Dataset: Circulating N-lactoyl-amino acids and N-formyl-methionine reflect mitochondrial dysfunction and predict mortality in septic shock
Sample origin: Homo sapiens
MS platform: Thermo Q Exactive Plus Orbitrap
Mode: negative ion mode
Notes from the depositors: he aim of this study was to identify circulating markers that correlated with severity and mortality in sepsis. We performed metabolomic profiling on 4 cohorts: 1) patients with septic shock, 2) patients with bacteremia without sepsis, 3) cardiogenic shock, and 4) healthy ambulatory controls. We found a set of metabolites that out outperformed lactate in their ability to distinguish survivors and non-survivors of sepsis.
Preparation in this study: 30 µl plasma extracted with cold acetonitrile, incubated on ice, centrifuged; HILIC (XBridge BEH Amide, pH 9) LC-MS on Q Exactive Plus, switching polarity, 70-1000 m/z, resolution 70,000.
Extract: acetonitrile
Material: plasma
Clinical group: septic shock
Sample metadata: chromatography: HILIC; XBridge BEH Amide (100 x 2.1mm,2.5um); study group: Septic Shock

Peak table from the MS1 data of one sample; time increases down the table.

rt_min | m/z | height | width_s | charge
7.09 | 260.999 | 4.4e5 | 18 | 1
7.09 | 115.004 | 4.2e5 | 47 | -
7.09 | 91.030 | 1.9e5 | 62 | -
7.09 | 122.976 | 1.2e5 | 17 | -
7.09 | 151.984 | 1.1e5 | 15 | -
7.09 | 300.991 | 9.6e4 | 18 | -
7.09 | 343.002 | 8.0e4 | 20 | -
7.09 | 140.012 | 7.1e4 | 41 | -
7.09 | 240.015 | 5.3e4 | 15 | -
7.09 | 358.976 | 5.2e4 | 17 | -
7.11 | 92.035 | 5.5e5 | 483 | -
7.11 | 119.976 | 1.8e5 | 13 | -
7.11 | 320.062 | 1.5e5 | 6 | -
7.11 | 503.162 | 7.5e4 | 8 | 1
7.11 | 103.004 | 6.3e4 | 141 | -
7.11 | 114.980 | 6.1e4 | 245 | -
7.11 | 135.018 | 6.0e4 | 27 | -
7.11 | 302.052 | 5.7e4 | 5 | -
7.13 | 167.021 | 2.4e5 | 14 | -
7.17 | 202.120 | 5.1e4 | 14 | -
7.19 | 221.060 | 2.3e5 | 13 | 1
7.23 | 722.708 | 1.7e5 | 13 | 2
7.26 | 368.059 | 8.4e4 | 9 | -
7.30 | 167.021 | 3.5e5 | 12 | -
7.30 | 116.973 | 8.2e4 | 68 | -
7.30 | 215.033 | 5.1e4 | 79 | -
7.32 | 425.081 | 6.3e4 | 13 | -
7.36 | 155.002 | 9.0e5 | 44 | -
7.36 | 136.033 | 6.6e5 | 88 | -
7.41 | 302.065 | 9.2e4 | 7 | -
7.45 | 328.985 | 9.5e4 | 66 | -
7.45 | 305.023 | 8.7e4 | 64 | -
7.45 | 345.015 | 6.9e4 | 57 | -
7.47 | 262.955 | 9.4e4 | 70 | -
7.47 | 183.016 | 7.6e4 | 84 | -
7.47 | 142.996 | 5.8e4 | 77 | -
7.49 | 246.981 | 2.2e5 | 68 | -
7.49 | 286.974 | 6.1e4 | 67 | -
7.56 | 201.136 | 4.5e5 | 12 | 1
7.56 | 263.013 | 1.2e5 | 72 | -
7.58 | 283.139 | 5.2e4 | 10 | -
7.60 | 181.010 | 4.9e5 | 79 | -
7.73 | 167.021 | 4.4e5 | 31 | -
7.73 | 282.958 | 2.1e5 | 53 | 1
7.73 | 204.971 | 1.2e5 | 69 | -
7.73 | 220.945 | 7.6e4 | 69 | -
7.82 | 155.002 | 9.0e5 | 7 | -
7.84 | 200.955 | 5.8e4 | 50 | -
7.86 | 298.932 | 1.2e5 | 50 | -
7.86 | 364.961 | 1.1e5 | 48 | -
7.91 | 380.935 | 7.0e4 | 40 | -
7.93 | 260.976 | 2.1e5 | 52 | -
7.93 | 200.986 | 6.3e4 | 40 | -
7.99 | 187.120 | 1.0e5 | 11 | -
8.03 | 213.086 | 1.6e5 | 11 | -
8.05 | 277.090 | 1.1e5 | 15 | -
8.05 | 375.067 | 7.9e4 | 17 | -
8.08 | 155.002 | 9.1e5 | 17 | -
8.08 | 255.108 | 5.7e5 | 15 | 1
8.08 | 293.063 | 2.5e5 | 16 | 1
8.08 | 305.048 | 2.4e5 | 21 | -
8.08 | 195.086 | 1.8e5 | 15 | -
8.08 | 337.111 | 1.1e5 | 16 | -
8.08 | 327.176 | 7.4e4 | 11 | -
8.10 | 271.082 | 1.6e5 | 16 | -
8.10 | 369.198 | 1.3e5 | 11 | -
8.12 | 174.102 | 7.0e4 | 14 | -
8.12 | 156.078 | 6.7e4 | 14 | -
8.12 | 347.216 | 5.7e4 | 10 | -
8.14 | 167.021 | 5.2e5 | 40 | -
8.14 | 189.125 | 8.6e4 | 10 | -
8.14 | 251.042 | 7.4e4 | 31 | -
8.14 | 171.075 | 6.2e4 | 20 | -
8.16 | 135.030 | 8.0e5 | 107 | -
8.16 | 154.062 | 6.9e5 | 21 | 1
8.16 | 195.051 | 4.5e5 | 103 | 1
8.16 | 119.035 | 3.5e5 | 118 | -
8.16 | 182.032 | 3.4e5 | 92 | -
8.16 | 155.046 | 3.0e5 | 88 | 1
8.16 | 165.040 | 2.4e5 | 121 | -
8.16 | 341.192 | 1.4e5 | 11 | 1
8.16 | 325.162 | 8.3e4 | 12 | -
8.16 | 146.966 | 7.0e4 | 61 | -
8.16 | 104.036 | 6.5e4 | 72 | -
8.16 | 203.115 | 5.6e4 | 16 | -
8.18 | 146.102 | 9.3e5 | 12 | 1
8.18 | 159.114 | 7.7e5 | 10 | 1
8.18 | 319.064 | 6.6e5 | 14 | 1
8.18 | 265.057 | 2.1e5 | 17 | -
8.18 | 91.030 | 1.9e5 | 41 | -
8.18 | 293.176 | 1.7e5 | 48 | 1
8.18 | 313.186 | 1.5e5 | 14 | 1
8.18 | 146.095 | 1.2e5 | 11 | -
8.18 | 193.035 | 1.1e5 | 92 | -
8.18 | 299.170 | 9.1e4 | 20 | -
8.18 | 313.089 | 8.3e4 | 14 | -
8.18 | 107.046 | 8.1e4 | 30 | -
8.18 | 230.076 | 6.6e4 | 12 | -
8.20 | 185.091 | 1.7e5 | 15 | -
8.20 | 118.051 | 8.5e4 | 29 | -
8.22 | 191.011 | 8.8e4 | 33 | -
8.22 | 131.035 | 8.0e4 | 235 | -
8.24 | 227.101 | 2.3e5 | 25 | 1
8.24 | 247.166 | 1.1e5 | 12 | -
8.24 | 267.094 | 7.8e4 | 16 | -
8.28 | 347.060 | 6.3e4 | 22 | -
8.30 | 118.918 | 5.8e4 | 239 | -
8.38 | 161.093 | 5.7e4 | 27 | -
8.47 | 216.929 | 1.3e5 | 309 | -
8.55 | 173.130 | 7.1e4 | 12 | -
8.58 | 190.932 | 6.0e4 | 34 | -
8.60 | 191.011 | 1.1e5 | 35 | -
8.66 | 78.959 | 6.6e5 | 251 | -
8.73 | 190.934 | 5.8e4 | 17 | -
8.77 | 101.061 | 8.2e5 | 140 | -
8.77 | 118.952 | 5.5e4 | 227 | -
8.92 | 191.107 | 7.9e4 | 30 | -
8.94 | 191.012 | 1.7e5 | 63 | -
8.94 | 343.978 | 7.4e4 | 45 | -
8.96 | 191.027 | 1.0e5 | 86 | -
8.96 | 191.032 | 6.0e4 | 76 | -
8.98 | 191.011 | 1.6e5 | 44 | -
8.98 | 425.998 | 1.5e5 | 61 | -
9.00 | 346.000 | 2.1e5 | 54 | -
9.00 | 463.954 | 1.5e5 | 61 | -
9.03 | 91.030 | 1.8e5 | 39 | -
9.03 | 191.029 | 1.4e5 | 118 | -
9.03 | 508.001 | 6.0e4 | 63 | -
9.07 | 143.916 | 1.2e5 | 89 | -
9.07 | 343.004 | 7.2e4 | 48 | -
9.07 | 273.891 | 5.8e4 | 74 | -
9.07 | 176.936 | 5.4e4 | 358 | -
9.09 | 294.994 | 1.7e5 | 65 | -
9.09 | 344.017 | 7.8e4 | 57 | -
9.09 | 485.936 | 6.2e4 | 54 | -
9.09 | 293.997 | 5.2e4 | 54 | -
9.11 | 190.931 | 7.3e4 | 15 | -
9.15 | 342.000 | 6.6e5 | 54 | -
9.15 | 119.035 | 3.4e5 | 14 | -
9.15 | 190.036 | 1.7e5 | 84 | -
9.15 | 461.965 | 6.0e4 | 62 | -
9.28 | 190.933 | 7.2e4 | 19 | -
9.30 | 191.012 | 1.3e5 | 49 | -
9.35 | 155.002 | 1.0e6 | 100 | -
9.39 | 119.035 | 3.5e5 | 253 | -
9.43 | 200.986 | 1.2e5 | 142 | -
9.61 | 91.030 | 1.6e5 | 5 | -
9.71 | 91.030 | 1.8e5 | 34 | -
9.76 | 194.947 | 9.6e4 | 301 | -
9.87 | 191.013 | 1.1e5 | 26 | -
9.89 | 178.973 | 5.3e5 | 292 | -
9.95 | 101.061 | 7.3e5 | 150 | -
9.98 | 344.003 | 5.9e4 | 42 | -
10.02 | 155.002 | 9.7e5 | 17 | -
10.02 | 83.025 | 5.4e5 | 151 | -
10.11 | 155.002 | 9.9e5 | 9 | -
10.19 | 298.932 | 1.0e5 | 252 | -
10.26 | 155.002 | 9.4e5 | 13 | -
10.28 | 91.030 | 1.6e5 | 12 | -
10.32 | 256.950 | 5.4e4 | 249 | -
10.48 | 155.002 | 9.4e5 | 14 | -
10.48 | 91.030 | 1.5e5 | 18 | -
10.70 | 305.023 | 8.4e4 | 370 | -
10.70 | 364.961 | 7.5e4 | 253 | -
10.70 | 247.990 | 5.2e4 | 105 | -
10.74 | 155.002 | 9.1e5 | 14 | -
10.76 | 91.030 | 1.4e5 | 12 | -
10.92 | 282.958 | 1.6e5 | 257 | -
11.18 | 155.002 | 8.9e5 | 8 | -
11.24 | 78.959 | 5.3e5 | 125 | -
11.24 | 91.030 | 1.3e5 | 14 | -
11.35 | 89.025 | 1.1e6 | 10 | -
11.38 | 223.020 | 1.4e5 | 390 | -
11.38 | 74.025 | 6.2e4 | 59 | -
11.42 | 155.002 | 9.0e5 | 16 | -
11.49 | 174.947 | 3.6e5 | 337 | -
11.49 | 91.030 | 1.3e5 | 16 | -
11.64 | 191.012 | 7.6e4 | 93 | -
11.73 | 91.030 | 1.3e5 | 8 | -
11.75 | 155.002 | 8.6e5 | 7 | -
11.86 | 155.002 | 8.6e5 | 7 | -
11.88 | 89.025 | 1.1e6 | 7 | -
11.92 | 191.011 | 7.6e4 | 101 | -
11.94 | 155.002 | 9.0e5 | 5 | -
12.10 | 91.030 | 1.2e5 | 12 | -
12.27 | 91.030 | 1.1e5 | 13 | -
12.43 | 234.914 | 7.9e4 | 147 | -
12.45 | 91.030 | 1.1e5 | 11 | -
12.47 | 155.002 | 9.1e5 | 22 | -
12.49 | 89.025 | 1.1e6 | 13 | -
12.51 | 74.025 | 6.3e4 | 49 | -
12.64 | 89.025 | 1.1e6 | 16 | -
12.69 | 91.030 | 1.0e5 | 17 | -
12.75 | 133.014 | 5.8e5 | 85 | -
12.78 | 191.012 | 6.0e4 | 28 | -
12.84 | 74.025 | 5.2e4 | 8 | -
12.93 | 155.002 | 9.5e5 | 20 | -
13.00 | 155.002 | 9.7e5 | 8 | -
13.00 | 135.030 | 1.2e5 | 20 | -
13.02 | 91.030 | 9.9e4 | 20 | -
13.13 | 74.025 | 5.5e4 | 24 | -
13.24 | 135.030 | 1.1e5 | 7 | -
13.30 | 155.002 | 1.0e6 | 17 | -
13.35 | 91.030 | 1.1e5 | 11 | -
13.39 | 135.030 | 1.2e5 | 17 | -
13.39 | 74.025 | 5.9e4 | 12 | -
13.41 | 191.011 | 5.2e4 | 21 | -
13.46 | 143.916 | 1.6e5 | 118 | -
13.48 | 89.025 | 1.0e6 | 24 | -
13.48 | 252.924 | 1.2e5 | 201 | -
13.48 | 191.012 | 5.5e4 | 29 | -
13.52 | 74.025 | 5.4e4 | 10 | -
13.61 | 173.958 | 4.1e5 | 234 | -
13.67 | 89.025 | 1.0e6 | 12 | -
13.67 | 91.030 | 1.1e5 | 20 | -
13.70 | 191.012 | 5.1e4 | 30 | -
13.74 | 96.970 | 6.5e5 | 33 | -
13.74 | 255.881 | 6.4e4 | 76 | -
13.76 | 273.891 | 1.3e5 | 85 | -
13.78 | 89.025 | 1.0e6 | 7 | -
13.80 | 192.911 | 2.9e5 | 84 | -
13.80 | 196.904 | 2.3e5 | 81 | -
13.80 | 273.883 | 1.8e5 | 83 | -
13.80 | 196.910 | 8.1e4 | 68 | -
13.80 | 284.920 | 6.0e4 | 75 | -
13.83 | 135.030 | 1.1e5 | 92 | -
13.85 | 99.926 | 8.4e4 | 85 | -
13.85 | 74.025 | 5.3e4 | 14 | -
13.87 | 116.973 | 5.2e4 | 37 | -
13.89 | 195.906 | 9.2e5 | 80 | -
13.89 | 272.884 | 8.6e5 | 83 | -
13.89 | 117.929 | 3.8e5 | 89 | -
13.89 | 350.861 | 1.6e5 | 72 | -
13.89 | 274.881 | 8.2e4 | 79 | -
13.91 | 89.025 | 1.0e6 | 8 | -
13.91 | 118.927 | 9.7e4 | 73 | -
14.05 | 89.025 | 1.0e6 | 8 | -
14.05 | 199.007 | 1.1e5 | 168 | -
14.05 | 233.978 | 6.1e4 | 135 | -
14.05 | 74.025 | 6.0e4 | 12 | -
14.09 | 232.979 | 6.4e5 | 148 | -
14.09 | 292.946 | 1.8e5 | 138 | -
14.09 | 234.976 | 7.1e4 | 131 | -
14.11 | 132.020 | 6.0e4 | 495 | -
14.13 | 293.176 | 3.8e5 | 10 | 1
14.13 | 248.974 | 1.4e5 | 17 | -
14.13 | 90.010 | 1.3e5 | 77 | -
14.13 | 467.142 | 6.0e4 | 12 | 1
14.15 | 91.030 | 2.4e5 | 29 | -
14.20 | 122.025 | 1.1e5 | 155 | -
14.20 | 199.171 | 7.5e4 | 12 | -
14.22 | 265.148 | 1.1e5 | 7 | -
14.22 | 124.040 | 7.3e4 | 551 | -
14.24 | 91.030 | 3.4e5 | 5 | -
14.24 | 325.185 | 1.7e5 | 7 | 1
14.24 | 311.169 | 1.4e5 | 5 | 1
14.24 | 227.202 | 9.7e4 | 8 | -
14.24 | 241.218 | 7.0e4 | 7 | -
14.24 | 74.025 | 6.8e4 | 12 | -
14.26 | 255.233 | 1.1e6 | 8 | 1
14.26 | 220.971 | 1.2e5 | 106 | -
14.26 | 130.041 | 1.0e5 | 10 | -
14.26 | 120.057 | 7.6e4 | 14 | -
14.26 | 339.200 | 7.4e4 | 8 | -
14.26 | 281.249 | 6.6e4 | 7 | -
14.26 | 144.057 | 6.3e4 | 12 | -
14.29 | 283.265 | 8.3e5 | 8 | 1
14.29 | 118.041 | 1.2e5 | 21 | -
14.29 | 352.213 | 8.6e4 | 8 | 1
14.29 | 116.026 | 6.0e4 | 13 | -
14.29 | 132.057 | 5.3e4 | 16 | -
14.29 | 235.122 | 5.3e4 | 7 | -
14.31 | 142.041 | 7.3e4 | 12 | -
14.33 | 167.983 | 9.9e4 | 80 | -
14.33 | 74.025 | 7.6e4 | 44 | -
14.35 | 166.984 | 8.7e5 | 105 | -
14.35 | 227.005 | 4.8e5 | 105 | -
14.35 | 304.928 | 1.2e5 | 88 | -
14.35 | 168.981 | 6.2e4 | 72 | -
14.37 | 244.961 | 1.1e5 | 99 | -
14.37 | 285.990 | 6.9e4 | 56 | -
14.39 | 167.021 | 1.4e5 | 75 | -
14.39 | 391.289 | 6.3e4 | 9 | -
14.46 | 118.918 | 1.9e5 | 24 | -
14.50 | 313.931 | 1.0e5 | 79 | -
14.53 | 181.010 | 3.2e5 | 58 | -
14.53 | 246.981 | 1.3e5 | 41 | -
14.53 | 336.964 | 5.2e4 | 46 | -
14.55 | 236.953 | 1.1e5 | 128 | -
14.55 | 262.955 | 6.5e4 | 56 | -
14.55 | 351.013 | 5.5e4 | 38 | -
14.57 | 116.973 | 6.8e4 | 34 | -
14.59 | 311.169 | 6.0e4 | 13 | -
14.63 | 204.971 | 9.7e4 | 64 | -
14.66 | 220.945 | 6.0e4 | 67 | -
14.70 | 164.012 | 5.5e4 | 50 | -
14.74 | 196.995 | 8.2e5 | 64 | 1
14.74 | 232.925 | 7.1e5 | 138 | -
14.74 | 173.958 | 6.7e5 | 93 | -
14.74 | 174.955 | 4.3e5 | 138 | -
14.74 | 119.035 | 3.7e5 | 119 | -
14.74 | 233.924 | 1.1e5 | 131 | -
14.74 | 234.922 | 7.9e4 | 119 | -
14.74 | 374.328 | 6.9e4 | 12 | 1
14.77 | 101.061 | 8.3e5 | 94 | -
14.77 | 73.030 | 5.5e5 | 516 | -
14.77 | 286.912 | 2.9e5 | 110 | -
14.77 | 313.053 | 7.1e4 | 39 | 1
14.77 | 248.987 | 6.6e4 | 59 | -
14.83 | 314.929 | 5.2e4 | 103 | -
14.85 | 254.961 | 2.5e5 | 58 | -
14.85 | 197.994 | 7.9e4 | 62 | -
14.85 | 293.891 | 5.6e4 | 71 | -
14.87 | 315.042 | 1.1e6 | 30 | 1
14.87 | 154.948 | 9.9e5 | 109 | -
14.87 | 292.892 | 2.7e5 | 73 | -
14.87 | 209.934 | 1.5e5 | 39 | 1
14.87 | 155.947 | 1.0e5 | 103 | -
14.87 | 174.962 | 9.8e4 | 123 | -
14.87 | 474.843 | 8.8e4 | 14 | 1
14.87 | 252.925 | 7.3e4 | 14 | -
14.87 | 370.869 | 7.2e4 | 107 | -
14.87 | 156.944 | 6.2e4 | 102 | -
14.87 | 334.939 | 5.1e4 | 56 | -
14.90 | 310.902 | 3.2e5 | 92 | -
14.90 | 250.982 | 1.3e5 | 72 | -
14.90 | 256.962 | 1.2e5 | 59 | -
14.90 | 396.865 | 8.1e4 | 17 | 1
14.90 | 414.876 | 6.2e4 | 17 | 1
14.90 | 252.979 | 5.4e4 | 69 | -
14.92 | 336.899 | 5.3e5 | 30 | 1
14.92 | 288.909 | 1.3e5 | 111 | -
14.92 | 348.935 | 7.9e4 | 20 | -
14.92 | 311.902 | 7.3e4 | 81 | -
14.92 | 198.991 | 5.8e4 | 63 | -
14.92 | 360.935 | 5.5e4 | 26 | -
14.94 | 96.960 | 1.9e5 | 37 | -
14.94 | 300.968 | 1.6e5 | 42 | -
14.96 | 88.988 | 2.6e5 | 29 | -
14.96 | 335.903 | 1.3e5 | 30 | -
14.98 | 210.932 | 5.8e5 | 38 | -
14.98 | 418.902 | 1.1e5 | 34 | -
14.98 | 221.031 | 8.6e4 | 67 | -
15.00 | 343.995 | 3.4e5 | 38 | -
15.00 | 276.932 | 2.0e5 | 43 | -
15.00 | 340.924 | 1.5e5 | 49 | 1
15.00 | 259.921 | 7.6e4 | 43 | -
15.03 | 258.921 | 4.3e5 | 43 | -
15.03 | 116.973 | 1.1e5 | 51 | -
15.03 | 102.038 | 9.8e4 | 81 | -
15.03 | 144.067 | 5.4e4 | 80 | -
15.05 | 197.093 | 7.3e4 | 51 | -
15.05 | 171.067 | 5.1e4 | 76 | -
15.07 | 176.984 | 9.1e4 | 58 | -
15.09 | 156.013 | 1.6e5 | 134 | -
15.11 | 235.954 | 1.7e5 | 114 | -
15.11 | 257.925 | 1.1e5 | 42 | -
15.22 | 198.954 | 1.1e5 | 42 | -
15.31 | 222.991 | 9.3e4 | 36 | -
15.31 | 171.139 | 7.7e4 | 84 | -
15.33 | 165.041 | 9.0e4 | 38 | -
15.33 | 80.012 | 6.3e4 | 30 | -
15.33 | 194.940 | 6.3e4 | 34 | -
15.33 | 120.017 | 5.1e4 | 45 | -
15.38 | 95.981 | 1.3e5 | 46 | -
15.38 | 159.010 | 1.1e5 | 20 | -
15.38 | 298.914 | 6.1e4 | 20 | -
15.38 | 325.185 | 6.1e4 | 25 | -
15.40 | 119.017 | 9.6e5 | 47 | -
15.40 | 97.041 | 6.1e5 | 48 | -
15.40 | 91.030 | 4.5e5 | 51 | -
15.40 | 76.970 | 3.8e5 | 50 | -
15.40 | 93.010 | 3.0e5 | 37 | -
15.40 | 283.265 | 2.3e5 | 25 | -
15.40 | 212.075 | 2.1e5 | 76 | -
15.40 | 112.986 | 2.0e5 | 90 | -
15.40 | 143.108 | 1.8e5 | 50 | -
15.40 | 87.045 | 1.5e5 | 77 | -
15.40 | 191.108 | 9.5e4 | 20 | -
15.40 | 182.989 | 9.3e4 | 50 | -
15.40 | 239.060 | 9.1e4 | 35 | -
15.40 | 281.249 | 7.4e4 | 20 | 1
15.40 | 116.960 | 7.2e4 | 28 | -
15.40 | 135.971 | 7.2e4 | 33 | -
15.40 | 311.169 | 6.9e4 | 26 | -
15.40 | 204.913 | 6.0e4 | 22 | -
15.40 | 122.968 | 5.7e4 | 20 | -
15.40 | 77.015 | 5.5e4 | 28 | -
